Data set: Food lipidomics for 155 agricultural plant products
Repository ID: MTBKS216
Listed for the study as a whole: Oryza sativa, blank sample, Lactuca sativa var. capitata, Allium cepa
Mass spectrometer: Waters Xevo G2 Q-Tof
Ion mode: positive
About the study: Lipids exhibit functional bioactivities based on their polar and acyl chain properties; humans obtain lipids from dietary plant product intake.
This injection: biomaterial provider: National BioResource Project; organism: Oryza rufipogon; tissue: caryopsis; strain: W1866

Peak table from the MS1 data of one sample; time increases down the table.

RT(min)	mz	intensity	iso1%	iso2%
1.52	317.210	1.9e3	-	-
1.52	494.325	1.4e3	33	-
1.52	253.148	8.1e2	-	-
1.52	217.111	7.4e2	-	-
1.52	199.102	5.8e2	-	-
1.54	269.248	1.9e3	-	-
1.54	190.959	1.3e3	-	-
1.54	199.172	1.0e3	-	-
1.54	278.222	9.0e2	-	-
1.54	229.108	7.2e2	-	-
1.54	274.171	5.9e2	-	-
1.56	280.165	1.1e3	-	-
1.56	293.173	8.8e2	-	-
1.56	193.128	6.8e2	-	-
1.57	317.207	1.5e3	-	-
1.57	370.332	1.1e3	-	-
1.57	197.118	9.6e2	-	-
1.57	209.119	7.7e2	-	-
1.57	119.089	7.4e2	-	-
1.57	271.191	6.4e2	-	-
1.57	139.114	5.9e2	-	-
1.57	211.135	1.6e3	-	-
1.57	321.243	1.1e3	-	-
1.57	288.179	9.2e2	-	-
1.57	119.094	8.2e2	-	-
1.57	243.123	6.2e2	-	-
1.58	197.154	1.1e3	-	-
1.58	139.051	1.1e3	-	-
1.58	151.107	7.1e2	-	-
1.58	143.070	7.1e2	-	-
1.58	265.144	6.0e2	-	-
1.60	199.092	8.0e2	-	-
1.60	182.192	6.6e2	-	-
1.61	520.260	9.6e2	-	-
1.61	304.177	6.6e2	-	-
1.62	151.093	8.5e2	-	-
1.62	227.195	8.4e2	-	-
1.62	213.146	8.3e2	-	-
1.62	209.082	6.8e2	-	-
1.62	127.076	6.0e2	-	-
1.63	281.252	1.6e3	-	-
1.63	260.149	9.2e2	-	-
1.63	262.165	8.4e2	-	-
1.63	290.163	5.8e2	-	-
1.64	241.143	9.9e2	-	-
1.64	227.202	8.5e2	-	-
1.64	274.165	8.0e2	-	-
1.64	195.140	7.9e2	-	-
1.64	237.184	6.2e2	-	-
1.64	311.294	1.5e3	-	-
1.64	185.121	8.8e2	-	-
1.64	129.102	8.7e2	-	-
1.64	223.136	7.4e2	-	-
1.64	185.082	7.1e2	-	-
1.64	193.126	6.3e2	-	-
1.64	101.060	6.2e2	-	-
1.65	318.188	8.4e2	-	-
1.65	269.174	6.1e2	-	-
1.65	181.086	6.0e2	-	-
1.67	698.443	8.5e2	-	-
1.69	578.398	1.6e3	-	-
1.69	187.095	9.5e2	-	-
1.69	283.158	9.3e2	-	-
1.69	302.161	6.2e2	-	-
1.71	269.135	1.1e3	-	-
1.71	225.144	6.4e2	-	-
1.71	229.147	1.9e3	-	-
1.71	269.141	1.3e3	-	-
1.71	151.111	8.1e2	-	-
1.71	658.495	7.1e2	-	-
1.72	197.118	9.4e2	-	-
1.72	139.048	8.8e2	-	-
1.72	195.110	6.2e2	-	-
1.74	209.117	9.0e2	-	-
1.74	241.148	8.7e2	-	-
1.74	467.276	8.1e2	-	-
1.74	229.109	6.7e2	-	-
1.75	151.096	7.2e2	-	-
1.77	251.181	1.4e3	-	-
1.77	199.170	7.7e2	-	-
1.80	171.102	1.8e3	-	-
1.80	171.147	1.5e3	-	-
1.80	155.107	1.4e3	-	-
1.80	185.117	1.1e3	-	-
1.80	328.286	1.0e3	-	-
1.80	201.110	9.9e2	-	-
1.80	121.121	9.6e2	-	-
1.80	570.456	7.3e2	-	-
1.80	241.139	6.3e2	-	-
1.80	270.251	6.0e2	-	-
1.85	213.151	1.4e3	-	-
1.85	119.089	8.4e2	-	-
1.86	229.146	1.2e3	-	-
1.86	107.072	9.1e2	-	-
1.86	255.196	8.6e2	-	-
1.86	141.089	8.4e2	-	-
1.86	195.129	7.7e2	-	-
1.86	274.169	7.1e2	-	-
1.87	213.183	6.0e2	-	-
1.90	586.237	8.3e2	-	-
1.92	230.146	5.9e2	-	-
1.94	1055.653	1.1e3	-	-
1.94	482.391	7.4e2	-	-
1.94	526.426	7.4e2	-	-
1.94	239.163	5.9e2	-	-
1.96	225.112	1.2e3	-	-
1.96	211.097	7.6e2	-	-
1.98	181.122	1.1e3	-	-
1.98	225.146	9.8e2	-	-
1.98	197.116	9.6e2	-	-
1.98	199.172	6.9e2	-	-
1.98	199.099	6.7e2	-	-
2.00	229.142	1.1e3	-	-
2.00	246.172	7.1e2	-	-
2.00	272.150	6.2e2	-	-
2.01	269.252	1.3e3	-	-
2.01	285.242	1.2e3	-	-
2.01	167.104	6.0e2	-	-
2.02	253.139	1.0e3	-	-
2.02	288.183	7.6e2	-	-
2.02	179.108	7.1e2	-	-
2.04	269.247	1.3e3	-	-
2.04	482.409	9.7e2	-	-
2.04	283.260	7.9e2	-	-
2.04	169.123	6.7e2	-	-
2.05	353.269	1.5e3	-	-
2.05	119.091	8.5e2	-	-
2.05	209.121	7.3e2	-	-
2.05	199.134	6.3e2	-	-
2.06	391.281	1.2e3	-	-
2.06	223.134	9.2e2	-	-
2.06	129.099	7.7e2	-	-
2.06	287.237	6.9e2	-	-
2.06	267.119	6.4e2	-	-
2.07	245.138	9.8e2	-	-
2.07	242.211	9.1e2	-	-
2.07	139.052	8.4e2	-	-
2.07	239.128	8.3e2	-	-
2.07	157.093	7.9e2	-	-
2.09	213.112	1.3e3	-	-
2.09	263.240	8.4e2	-	-
2.09	255.191	7.9e2	-	-
2.11	299.262	1.6e3	-	-
2.11	245.135	1.0e3	-	-
2.11	475.322	9.8e2	-	-
2.11	251.127	8.1e2	-	-
2.14	496.335	1.5e3	-	-
2.14	157.086	1.5e3	-	-
2.14	139.048	1.2e3	-	-
2.14	211.166	6.8e2	-	-
2.14	193.122	6.3e2	-	-
2.16	255.237	1.7e3	-	-
2.16	405.265	7.5e2	-	-
2.17	246.179	9.9e2	-	-
2.17	115.073	9.3e2	-	-
2.17	331.277	8.8e2	-	-
2.17	209.118	6.3e2	-	-
2.18	184.073	9.0e2	-	-
2.20	229.147	1.0e3	-	-
2.20	179.070	8.7e2	-	-
2.20	195.102	6.7e2	-	-
2.21	346.277	9.1e2	-	-
2.21	262.160	8.6e2	-	-
2.21	137.094	8.2e2	-	-
2.21	374.301	6.0e2	-	-
2.22	288.179	8.4e2	-	-
2.22	209.114	7.5e2	-	-
2.22	283.264	6.8e2	-	-
2.22	201.114	6.6e2	-	-
2.23	195.133	1.3e3	-	-
2.23	155.069	8.0e2	-	-
2.23	139.111	6.0e2	-	-
2.24	153.087	1.2e3	-	-
2.24	251.183	9.7e2	-	-
2.24	241.138	7.3e2	-	-
2.24	113.060	7.0e2	-	-
2.25	475.301	1.6e3	-	-
2.25	190.958	1.4e3	-	-
2.25	185.115	1.0e3	-	-
2.25	267.123	6.0e2	-	-
2.26	119.092	6.5e2	-	-
2.26	225.188	6.0e2	-	-
2.27	215.127	8.4e2	-	-
2.27	169.121	7.4e2	-	-
2.27	280.158	7.1e2	-	-
2.27	227.201	6.9e2	-	-
2.27	318.188	5.9e2	-	-
2.28	280.262	9.6e2	-	-
2.28	139.108	6.0e2	-	-
2.28	146.982	6.0e2	-	-
2.29	225.112	1.1e3	-	-
2.29	283.260	8.9e2	-	-
2.29	256.258	8.9e2	-	-
2.29	267.144	8.5e2	-	-
2.29	353.347	8.0e2	-	-
2.29	223.131	7.3e2	-	-
2.29	243.123	7.2e2	-	-
2.29	269.171	7.0e2	-	-
2.29	650.450	6.4e2	-	-
2.29	269.247	1.3e3	-	-
2.29	151.097	8.8e2	-	-
2.29	201.108	7.3e2	-	-
2.29	139.044	6.5e2	-	-
2.30	253.139	8.3e2	-	-
2.30	211.096	7.7e2	-	-
2.30	199.172	6.5e2	-	-
2.30	197.121	1.2e3	-	-
2.30	255.156	1.1e3	-	-
2.30	171.151	9.8e2	-	-
2.30	113.062	6.5e2	-	-
2.30	197.154	6.2e2	-	-
2.31	650.435	1.1e3	-	-
2.31	185.120	9.8e2	-	-
2.31	170.089	8.9e2	-	-
2.31	215.131	6.4e2	-	-
2.32	246.167	9.4e2	-	-
2.32	280.163	8.0e2	-	-
2.32	288.183	6.8e2	-	-
2.32	187.126	6.5e2	-	-
2.34	171.142	1.7e3	-	-
2.34	213.112	1.1e3	-	-
2.34	300.289	1.0e3	-	-
2.34	229.141	9.7e2	-	-
2.34	111.081	8.8e2	-	-
2.34	255.161	8.7e2	-	-
2.36	271.188	7.0e2	-	-
2.36	335.224	6.0e2	-	-
2.38	197.116	1.2e3	-	-
2.38	195.124	8.0e2	-	-
2.38	281.243	7.9e2	-	-
2.38	221.118	6.6e2	-	-
2.38	165.090	6.4e2	-	-
2.40	353.339	1.6e3	-	-
2.40	288.180	7.4e2	-	-
2.40	546.353	1.4e3	-	-
2.40	246.170	8.2e2	-	-
2.40	182.188	8.2e2	-	-
2.40	227.200	7.2e2	-	-
2.41	209.080	6.3e2	-	-
2.41	185.082	6.1e2	-	-
2.43	229.145	1.0e3	-	-
2.43	257.131	6.6e2	-	-
2.43	229.109	6.6e2	-	-
2.44	391.284	1.4e3	-	-
2.44	245.134	6.4e2	-	-
2.44	111.084	6.3e2	-	-
2.46	239.130	1.2e3	-	-
2.46	267.155	1.1e3	-	-
2.46	101.061	8.1e2	-	-
2.46	181.085	7.7e2	-	-
2.46	185.116	7.4e2	-	-
2.46	251.183	1.3e3	-	-
2.46	269.142	1.1e3	-	-
2.46	262.166	7.9e2	-	-
2.46	215.128	7.5e2	-	-
2.47	187.097	9.6e2	-	-
2.47	327.309	8.8e2	-	-
2.47	265.138	8.0e2	-	-
2.47	121.123	7.1e2	-	-
2.47	504.315	5.8e2	-	-
2.47	269.248	1.3e3	-	-
2.47	199.096	8.4e2	-	-
2.47	129.103	8.3e2	-	-
2.47	170.091	6.9e2	-	-
2.47	304.177	6.8e2	-	-
2.47	244.154	6.5e2	-	-
2.47	237.154	6.3e2	-	-
2.48	167.111	1.0e3	-	-
2.48	241.142	8.9e2	-	-
2.48	195.101	8.6e2	-	-
2.48	255.124	7.6e2	-	-
2.48	213.148	7.1e2	-	-
2.48	260.149	1.4e3	-	-
2.48	195.130	9.8e2	-	-
2.48	311.292	8.4e2	-	-
2.49	353.341	1.7e3	-	-
2.49	331.281	1.2e3	-	-
2.49	123.081	1.2e3	-	-
2.49	134.121	6.9e2	-	-
2.49	305.247	6.7e2	-	-
2.50	213.115	1.0e3	-	-
2.50	352.323	7.5e2	-	-
2.50	195.139	7.4e2	-	-
2.50	185.080	7.3e2	-	-
2.50	119.092	6.6e2	-	-
2.50	156.079	6.2e2	-	-
2.50	245.141	1.0e3	-	-
2.50	504.325	7.9e2	-	-
2.50	352.317	6.4e2	-	-
2.50	163.132	6.2e2	-	-
2.50	227.199	7.0e2	-	-
2.51	229.147	1.3e3	-	-
2.51	153.091	1.1e3	-	-
2.51	253.142	9.8e2	-	-
2.51	179.101	7.9e2	-	-
2.51	271.275	1.5e3	-	-
2.51	269.138	9.0e2	-	-
2.51	337.333	6.5e2	-	-
2.51	272.152	6.0e2	-	-
2.52	173.082	6.8e2	-	-
2.52	205.087	1.2e3	-	-
2.52	193.147	7.8e2	-	-
2.52	271.156	7.5e2	-	-
2.52	262.166	6.8e2	-	-
2.53	185.082	9.2e2	-	-
2.53	199.134	6.7e2	-	-
2.53	193.140	6.5e2	-	-
2.53	255.195	6.4e2	-	-
2.53	139.073	6.3e2	-	-
2.54	190.964	1.1e3	-	-
2.54	246.170	1.0e3	-	-
2.54	364.352	9.3e2	-	-
2.54	267.159	7.6e2	-	-
2.54	256.265	6.6e2	-	-
2.54	255.160	1.3e3	-	-
2.54	302.202	7.6e2	-	-
2.54	119.089	7.3e2	-	-
2.54	169.122	6.0e2	-	-
2.55	255.157	1.2e3	-	-
2.55	185.115	8.2e2	-	-
2.55	244.151	6.9e2	-	-
2.55	668.562	6.0e2	-	-
2.58	667.570	1.5e3	-	-
2.58	269.250	1.0e3	-	-
2.58	165.091	7.5e2	-	-
2.60	139.047	1.3e3	-	-
2.60	337.323	1.0e3	-	-
2.60	211.094	7.8e2	-	-
2.60	241.108	7.6e2	-	-
2.60	318.187	6.8e2	-	-
2.60	226.179	6.5e2	-	-
2.61	272.275	8.7e2	-	-
2.61	239.127	8.2e2	-	-
2.61	227.201	8.2e2	-	-
2.61	269.174	7.2e2	-	-
2.61	223.096	6.4e2	-	-
2.61	544.354	1.1e3	-	-
2.61	169.119	9.1e2	-	-
2.61	244.160	7.2e2	-	-
2.61	199.094	7.1e2	-	-
2.61	181.122	6.7e2	-	-
2.61	311.303	6.7e2	-	-
2.61	311.295	8.7e2	-	-
2.61	566.375	7.0e2	-	-
2.61	243.156	6.7e2	-	-
2.62	251.185	1.1e3	-	-
2.62	121.120	7.6e2	-	-
2.63	391.282	1.4e3	-	-
2.63	171.148	1.3e3	-	-
2.63	280.161	7.6e2	-	-
2.63	267.156	7.1e2	-	-
2.64	251.159	6.2e2	-	-
2.64	199.100	6.1e2	-	-
2.65	229.194	7.2e2	-	-
2.65	257.136	7.1e2	-	-
2.66	253.141	1.0e3	-	-
2.66	193.123	6.5e2	-	-
2.66	265.254	6.4e2	-	-
2.68	190.956	1.5e3	-	-
2.68	251.180	1.4e3	-	-
2.68	129.099	1.1e3	-	-
2.68	283.162	7.1e2	-	-
2.68	255.193	6.6e2	-	-
2.70	225.112	8.4e2	-	-
2.70	134.114	9.3e2	-	-
2.70	139.047	7.9e2	-	-
2.71	101.058	1.1e3	-	-
2.71	227.203	7.4e2	-	-
2.71	267.141	7.2e2	-	-
2.71	267.151	1.2e3	-	-
2.71	338.336	7.5e2	-	-
2.71	151.096	7.3e2	-	-
2.72	213.112	1.1e3	-	-
2.72	205.088	1.1e3	-	-
2.72	318.186	8.7e2	-	-
2.72	339.296	8.1e2	-	-
2.72	253.175	6.5e2	-	-
2.72	271.269	1.8e3	-	-
2.72	185.082	9.8e2	-	-
2.72	213.148	9.4e2	-	-
2.72	225.143	6.9e2	-	-
2.72	293.195	6.7e2	-	-
2.72	181.123	6.6e2	-	-
2.72	304.172	6.1e2	-	-
2.72	259.159	5.9e2	-	-
2.73	271.276	1.1e3	-	-
2.73	211.096	1.0e3	-	-
2.73	241.098	9.9e2	-	-
2.73	392.286	7.3e2	-	-
2.73	246.175	1.0e3	-	-
2.73	199.097	9.0e2	-	-
2.73	251.166	8.0e2	-	-
2.73	319.195	6.5e2	-	-
2.74	115.076	1.1e3	-	-
2.74	269.248	9.4e2	-	-
2.74	171.131	6.4e2	-	-
2.74	269.173	6.4e2	-	-
2.74	389.141	1.0e3	-	-
2.74	209.120	1.0e3	-	-
2.74	195.100	6.0e2	-	-
